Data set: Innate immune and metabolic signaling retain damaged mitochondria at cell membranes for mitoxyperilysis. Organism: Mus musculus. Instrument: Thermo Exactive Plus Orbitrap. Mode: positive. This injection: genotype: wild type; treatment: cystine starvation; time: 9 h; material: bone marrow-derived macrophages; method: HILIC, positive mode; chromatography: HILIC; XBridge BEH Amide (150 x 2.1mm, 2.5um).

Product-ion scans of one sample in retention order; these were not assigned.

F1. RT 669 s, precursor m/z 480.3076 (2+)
57.0338 <2>, 57.0702 <2>, 60.0810 <8>, 62.0602 <8>, 67.0544 <2>, 69.0700 <5>, 81.0699 <4>, 83.0855 <5>
86.0964 <40>, 95.0855 <5>, 97.1012 <4>, 104.1070 <100>, 109.1012 <3>, 121.1012 <2>, 124.9998 <22>, 155.0103 <3>
181.0260 <15>, 184.0733 <45>, 240.0993 <10>, 308.2943 <5>, 339.2887 <27>

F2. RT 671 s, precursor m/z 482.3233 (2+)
57.0702 <2>, 60.0810 <5>, 86.0964 <16>, 104.1069 <100>, 124.9999 <9>, 184.0733 <34>, 341.3045 <3>

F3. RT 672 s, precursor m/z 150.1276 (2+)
56.0498 <4>, 58.0653 <1>, 61.0109 <2>, 70.0652 <1>, 79.0542 <1>, 94.0652 <2>, 95.0855 <1>, 96.0807 <1>
102.0550 <1>, 104.0528 <6>, 105.0699 <4>, 106.0652 <1>, 107.0728 <1>, 107.0855 <2>, 108.0808 <3>, 109.0887 <5>
120.0806 <1>, 121.0885 <2>, 122.0602 <1>, 122.0964 <3>, 133.0318 <3>, 134.0964 <1>, 135.1043 <10>, 148.1123 <2>
150.1278 <100>

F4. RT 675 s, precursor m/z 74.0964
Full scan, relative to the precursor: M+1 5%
74.0601 <1>, 74.0965 <100>

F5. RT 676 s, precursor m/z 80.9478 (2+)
53.0026 <1>, 53.0389 <2>, 54.0342 <10>, 60.0774 <1>, 62.5075 <1>, 77.1957 <1>, 79.0543 <12>, 80.9479 <100>
88.8302 <1>, 91.6223 <7>, 95.1129 <1>, 95.3538 <1>, 97.2549 <1>

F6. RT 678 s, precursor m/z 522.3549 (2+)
60.0810 <6>, 86.0964 <19>, 104.1070 <68>, 124.9999 <6>, 184.0733 <100>, 339.2887 <3>

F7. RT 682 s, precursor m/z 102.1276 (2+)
56.0579 <1>, 57.0702 <9>, 58.0654 <4>, 58.0735 <2>, 60.0446 <1>, 60.0810 <2>, 72.0808 <1>, 74.0601 <1>
74.0964 <11>, 102.1277 <100>

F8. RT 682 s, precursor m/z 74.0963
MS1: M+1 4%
74.0601 <1>, 74.0964 <100>

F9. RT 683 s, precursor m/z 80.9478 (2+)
51.7265 <1>, 53.0389 <2>, 54.0342 <13>, 54.9238 <1>, 59.8726 <1>, 72.2256 <1>, 79.0542 <13>, 80.9478 <100>
87.2980 <1>

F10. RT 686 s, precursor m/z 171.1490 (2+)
55.0546 <4>, 58.0654 <4>, 70.0652 <3>, 71.0686 <2>, 72.0445 <52>, 72.0808 <12>, 83.0855 <16>, 86.0965 <2>
89.0710 <77>, 100.1121 <2>, 111.0918 <7>, 112.0950 <15>, 114.1278 <4>, 126.1278 <7>, 135.0635 <5>, 153.0740 <30>
154.1590 <2>, 171.1493 <100>

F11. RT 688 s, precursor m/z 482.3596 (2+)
57.0702 <4>, 60.0810 <6>, 62.0603 <3>, 71.0856 <3>, 85.1012 <3>, 86.0964 <16>, 104.1069 <100>, 124.9998 <8>
184.0733 <34>, 341.3043 <13>

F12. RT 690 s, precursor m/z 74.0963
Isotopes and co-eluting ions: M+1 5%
74.0600 <1>, 74.0964 <100>

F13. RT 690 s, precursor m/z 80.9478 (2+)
51.6961 <1>, 53.0389 <2>, 54.0342 <17>, 57.0664 <1>, 58.0623 <1>, 58.6255 <1>, 60.5414 <1>, 63.5134 <1>
66.8172 <1>, 75.8837 <1>, 79.0542 <15>, 80.9479 <100>, 83.6958 <1>

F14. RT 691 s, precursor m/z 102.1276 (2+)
57.0702 <9>, 58.0654 <4>, 58.0735 <2>, 60.0446 <1>, 60.0810 <1>, 72.0808 <2>, 74.0600 <1>, 74.0964 <10>
102.1277 <100>

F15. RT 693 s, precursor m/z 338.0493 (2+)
55.0546 <20>, 57.0337 <28>, 57.0702 <15>, 58.0654 <32>, 59.0493 <13>, 67.0544 <31>, 69.0700 <33>, 71.0372 <26>
73.0341 <14>, 81.0699 <55>, 82.0733 <51>, 83.0853 <20>, 91.2263 <12>, 91.6216 <16>, 95.0856 <60>, 96.0890 <19>
96.9952 <24>, 98.8123 <13>, 109.1014 <15>, 111.0916 <29>, 118.6928 <12>, 123.1169 <32>, 137.2625 <13>, 153.9376 <13>
154.0866 <52>, 155.0897 <18>, 160.0426 <19>, 168.7705 <12>, 169.1338 <52>, 176.2000 <16>, 182.0808 <100>, 183.0849 <78>
201.5193 <13>, 232.5880 <15>, 264.5948 <14>, 307.7391 <17>

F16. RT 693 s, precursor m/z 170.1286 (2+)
59.0606 <7>, 68.0496 <7>, 70.0652 <14>, 92.0494 <3>, 93.0573 <3>, 111.0917 <100>, 112.0757 <4>, 134.0600 <16>
152.0706 <90>, 170.1289 <11>

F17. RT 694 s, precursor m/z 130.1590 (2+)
57.0702 <17>, 70.0652 <30>, 74.0964 <21>, 84.0443 <1>, 86.0059 <1>, 88.1121 <1>, 89.0597 <6>, 130.1591 <100>

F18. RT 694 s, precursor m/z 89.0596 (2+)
53.3428 <3>, 56.3725 <3>, 58.0290 <6>, 62.5928 <3>, 72.0444 <11>, 72.0808 <5>, 87.0040 <5>, 89.0597 <100>
107.0702 <3>

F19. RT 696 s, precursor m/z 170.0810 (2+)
59.0607 <7>, 68.0496 <7>, 70.0652 <15>, 72.0808 <2>, 92.0495 <3>, 93.0574 <3>, 111.0917 <100>, 112.0757 <4>
134.0601 <14>, 152.0707 <84>, 170.0813 <16>

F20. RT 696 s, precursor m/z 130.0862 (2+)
57.0702 <82>, 70.0652 <60>, 72.0808 <2>, 74.0965 <100>, 86.0059 <2>, 89.0597 <13>, 130.0864 <24>

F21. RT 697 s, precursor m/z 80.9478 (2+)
51.5222 <1>, 51.5378 <1>, 51.7005 <1>, 52.4930 <1>, 53.0389 <5>, 54.0342 <32>, 54.6548 <1>, 59.7894 <1>
60.1234 <1>, 60.4201 <1>, 63.2890 <1>, 65.8436 <1>, 79.0543 <15>, 80.9479 <100>, 95.1165 <1>, 96.3106 <1>
97.8404 <1>

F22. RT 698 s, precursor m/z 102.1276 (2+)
57.0702 <8>, 58.0654 <5>, 58.0735 <2>, 60.0446 <1>, 60.0810 <1>, 72.0808 <2>, 74.0601 <1>, 74.0964 <11>
102.1278 <100>

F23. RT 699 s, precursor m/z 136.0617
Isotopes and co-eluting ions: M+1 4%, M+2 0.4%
119.0353 <1>, 136.0619 <100>

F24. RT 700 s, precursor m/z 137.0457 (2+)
94.0400 <1>, 110.0349 <1>, 119.0353 <1>, 137.0459 <100>

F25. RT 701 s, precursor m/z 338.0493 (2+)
50.4069 <8>, 58.0654 <56>, 58.6851 <9>, 62.4382 <9>, 71.0370 <20>, 81.0699 <16>, 82.4169 <10>, 86.0964 <12>
86.4840 <10>, 90.6228 <10>, 93.9015 <8>, 96.9953 <12>, 97.9369 <9>, 98.4269 <9>, 109.9511 <11>, 111.0917 <94>
112.3508 <10>, 120.1797 <9>, 121.4813 <11>, 123.1169 <13>, 127.1230 <22>, 127.9884 <9>, 145.9335 <11>, 148.4976 <9>
154.0864 <21>, 160.0429 <19>, 169.1336 <16>, 182.0815 <46>, 183.0847 <100>, 193.8970 <10>, 203.1204 <11>, 205.9180 <12>
212.1820 <12>, 269.0511 <11>, 288.0620 <12>, 324.7810 <13>

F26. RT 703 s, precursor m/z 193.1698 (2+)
86.0964 <11>, 87.0997 <6>, 91.0542 <92>, 92.0576 <100>, 100.1120 <46>, 101.1154 <37>, 102.1232 <2>, 108.0807 <2>
150.1278 <29>, 152.1434 <31>

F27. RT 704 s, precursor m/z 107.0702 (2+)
51.9026 <3>, 59.9410 <2>, 61.3762 <2>, 61.9499 <2>, 63.0443 <11>, 64.5696 <2>, 70.6292 <3>, 70.9556 <2>
72.4158 <2>, 74.4377 <2>, 76.9527 <2>, 77.5592 <2>, 86.4023 <3>, 89.0597 <100>, 89.5718 <3>, 93.0593 <2>
95.3468 <3>, 105.0696 <3>, 109.6180 <3>, 124.3479 <3>

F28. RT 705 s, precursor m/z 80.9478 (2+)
53.0389 <5>, 54.0342 <34>, 54.1702 <1>, 56.2801 <1>, 59.4110 <1>, 66.4477 <1>, 69.0322 <1>, 70.5690 <1>
74.4706 <1>, 79.0543 <17>, 80.9479 <100>, 86.7293 <1>, 91.6219 <2>

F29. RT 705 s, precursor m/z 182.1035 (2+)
55.0545 <3>, 56.0498 <2>, 56.7585 <2>, 58.0654 <16>, 70.0290 <2>, 70.0652 <15>, 71.0850 <2>, 72.0809 <20>
73.8486 <2>, 81.0698 <3>, 83.0855 <24>, 86.0964 <10>, 87.0916 <10>, 95.0856 <3>, 96.0808 <27>, 97.0761 <5>
98.0964 <14>, 100.1121 <32>, 110.0963 <3>, 110.7718 <2>, 111.0917 <25>, 112.1120 <4>, 113.1074 <4>, 122.0965 <6>
123.0441 <3>, 124.1122 <9>, 125.1154 <11>, 126.6863 <2>, 136.0755 <4>, 137.0459 <85>, 137.1075 <16>, 139.1231 <100>
154.0863 <22>, 165.1386 <9>, 195.6331 <3>

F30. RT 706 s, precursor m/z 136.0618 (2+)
119.0352 <1>, 136.0619 <100>

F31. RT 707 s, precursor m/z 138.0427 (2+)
82.0651 <2>, 95.0433 <3>, 111.0382 <4>, 120.0386 <4>, 138.0431 <100>

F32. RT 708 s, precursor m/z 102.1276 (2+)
57.0702 <9>, 58.0654 <4>, 58.0735 <2>, 60.0447 <1>, 60.0811 <1>, 72.0808 <2>, 74.0601 <1>, 74.0965 <10>
102.1278 <100>

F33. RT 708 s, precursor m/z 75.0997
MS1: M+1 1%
74.9310 <1>, 75.0554 <1>, 75.0635 <1>, 75.0998 <100>

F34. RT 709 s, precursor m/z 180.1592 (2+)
70.0652 <3>, 72.0808 <4>, 120.0807 <3>, 124.1122 <3>, 134.0683 <2>, 137.1075 <100>, 150.1282 <3>, 151.1357 <3>
152.0707 <3>, 160.8150 <2>, 163.1229 <2>

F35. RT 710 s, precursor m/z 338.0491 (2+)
58.0654 <100>, 81.0699 <11>, 82.0652 <10>, 96.0809 <2>, 99.0917 <4>, 112.0757 <23>, 114.0914 <9>, 121.1013 <4>
123.1169 <13>, 126.0915 <5>, 138.1278 <40>, 154.1227 <3>, 168.1382 <3>, 169.1337 <4>, 182.0814 <2>, 183.1493 <19>

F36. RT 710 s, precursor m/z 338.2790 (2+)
58.0654 <100>, 81.0699 <11>, 82.0652 <11>, 96.0809 <2>, 99.0917 <4>, 112.0757 <24>, 114.0915 <8>, 121.1013 <4>
123.1169 <13>, 126.0914 <4>, 138.1278 <43>, 154.1227 <3>, 168.1384 <4>, 169.1336 <5>, 183.1493 <21>

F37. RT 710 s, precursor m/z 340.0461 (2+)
53.7888 <13>, 57.0338 <14>, 57.0702 <15>, 57.1890 <14>, 58.0654 <100>, 58.2449 <13>, 59.0688 <17>, 60.8068 <14>
63.6940 <16>, 69.0700 <34>, 71.0371 <24>, 80.0964 <15>, 81.0700 <17>, 82.2937 <13>, 83.0856 <18>, 86.8346 <14>
95.0856 <30>, 98.7765 <14>, 102.6861 <16>, 113.0801 <15>, 116.1138 <15>, 120.0809 <18>, 127.0948 <19>, 129.2894 <18>
138.1277 <21>, 168.4816 <14>, 184.1519 <16>, 218.3285 <17>, 222.0863 <15>, 222.4668 <17>, 225.3390 <18>, 271.3724 <18>
306.2754 <18>, 307.9930 <16>, 310.6429 <18>, 350.7148 <18>

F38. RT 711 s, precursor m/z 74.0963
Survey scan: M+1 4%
74.0600 <1>, 74.0964 <100>

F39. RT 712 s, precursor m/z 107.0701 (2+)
56.6100 <2>, 63.0442 <5>, 64.9486 <2>, 68.3513 <3>, 71.1244 <2>, 75.8345 <2>, 77.4531 <2>, 89.0597 <100>
91.6229 <4>, 107.0700 <4>

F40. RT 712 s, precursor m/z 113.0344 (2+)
70.0288 <28>, 70.0652 <2>, 95.0240 <2>, 96.0080 <17>, 96.0808 <1>, 113.0345 <100>
